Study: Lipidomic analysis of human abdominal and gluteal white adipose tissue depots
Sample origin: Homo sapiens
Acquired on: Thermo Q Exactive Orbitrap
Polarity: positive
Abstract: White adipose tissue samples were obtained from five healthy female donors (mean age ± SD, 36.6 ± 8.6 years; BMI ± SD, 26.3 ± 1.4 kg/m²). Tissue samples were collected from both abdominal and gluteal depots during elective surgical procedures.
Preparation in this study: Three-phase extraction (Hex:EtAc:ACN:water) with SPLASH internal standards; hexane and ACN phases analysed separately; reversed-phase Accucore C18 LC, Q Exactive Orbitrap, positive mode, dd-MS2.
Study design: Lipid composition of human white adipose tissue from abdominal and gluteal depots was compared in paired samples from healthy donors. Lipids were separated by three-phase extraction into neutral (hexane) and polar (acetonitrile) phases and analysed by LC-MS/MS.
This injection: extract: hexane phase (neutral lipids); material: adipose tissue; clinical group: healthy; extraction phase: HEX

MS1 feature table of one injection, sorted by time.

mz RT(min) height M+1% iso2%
544.8362 33.01 6.5e4 - -
726.4593 33.01 6.3e4 - -
752.8747 33.01 5.9e4 - -
690.8350 33.01 5.3e4 - -
744.0693 33.01 5.2e4 - -
261.0932 33.01 4.4e4 - -
368.8233 33.06 2.2e5 - -
408.8613 33.06 8.5e4 - -
630.4017 33.06 8.1e4 - -
476.8489 33.06 7.7e4 - -
708.8482 33.06 7.1e4 - -
645.0770 33.06 6.9e4 - -
615.5585 33.06 6.9e4 - -
566.7696 33.06 5.8e4 - -
482.8056 33.06 5.4e4 - -
637.4051 33.06 5.3e4 125 -
270.9719 33.06 5.1e4 - -
378.8409 33.06 4.7e4 - -
738.5908 33.06 3.7e4 - -
402.9037 33.10 1.1e5 - -
420.7846 33.10 8.2e4 - -
578.8709 33.10 6.7e4 - -
593.3789 33.10 5.6e4 128 -
628.8008 33.10 4.6e4 - -
743.8697 33.10 4.4e4 - -
414.8174 33.10 4.3e4 - -
888.8049 33.10 3.8e4 - -
622.8964 33.15 7.7e4 - -
601.2181 33.15 6.6e4 - -
579.0375 33.15 5.4e4 - -
637.9061 33.15 5.4e4 - -
381.8994 33.15 4.5e4 - -
735.0635 33.15 4.4e4 - -
606.8061 33.15 4.2e4 - -
334.9158 33.19 1.2e5 - -
430.7941 33.19 1.2e5 - -
346.8413 33.19 1.1e5 - -
615.7259 33.19 8.8e4 - -
615.8930 33.19 7.3e4 - -
398.8029 33.19 7.1e4 - -
498.7824 33.19 6.8e4 - -
338.9119 33.19 5.4e4 - -
532.8627 33.19 5.3e4 - -
417.8481 33.19 4.6e4 - -
385.8134 33.19 4.1e4 - -
538.8191 33.24 5.4e4 - -
376.8213 33.24 4.1e4 - -
284.9389 33.28 4.4e4 - -
464.8746 33.37 7.8e4 - -
300.0250 33.37 6.9e4 - -
307.9548 33.37 6.4e4 - -
326.9860 33.37 6.0e4 - -
403.8330 33.37 6.0e4 - -
279.0331 33.37 4.8e4 - -
313.9113 33.37 4.6e4 - -
456.9444 33.37 4.4e4 - -
280.9940 33.37 3.9e4 - -
810.7179 33.37 3.8e4 - -
302.1972 33.37 3.5e4 - -
292.9429 33.42 6.7e4 - -
297.1704 33.42 4.1e4 - -
712.5739 33.42 3.9e4 - -
744.2704 33.42 3.8e4 - -
272.1865 33.42 3.6e4 - -
315.9088 33.42 3.6e4 - -
752.6754 33.46 6.3e4 - -
462.3454 33.46 4.3e4 - -
313.2016 33.46 3.7e4 - -
348.9202 33.51 5.3e4 - -
253.1442 33.51 4.5e4 - -
340.2943 33.51 3.6e4 - -
252.2043 33.51 3.6e4 - -
367.9647 33.60 5.9e4 - -
348.9332 33.60 5.3e4 - -
274.9757 33.60 4.9e4 - -
546.8663 33.60 4.0e4 - -
376.8720 33.60 3.6e4 - -
347.8995 33.60 3.6e4 - -
337.2365 33.60 3.5e4 - -
261.0929 33.60 3.3e4 - -
445.9610 33.64 4.3e4 - -
549.3813 33.64 4.0e4 - -
528.3917 33.64 4.0e4 - -
486.8087 33.69 4.7e4 - -
644.9093 33.73 7.6e4 - -
370.9158 33.73 4.2e4 - -
372.3115 33.73 3.8e4 - -
460.3284 33.73 3.7e4 - -
503.3786 33.73 3.5e4 - -
430.8748 33.78 4.8e4 - -
261.1118 33.78 3.6e4 - -
664.4586 33.78 3.4e4 - -
610.8103 33.83 5.9e4 - -
678.7978 33.83 4.7e4 - -
615.8935 33.83 4.5e4 - -
362.2547 33.83 4.1e4 - -
475.3837 33.83 4.0e4 - -
433.8982 33.83 3.9e4 - -
899.7918 33.83 3.9e4 - -
292.9864 33.83 3.8e4 - -
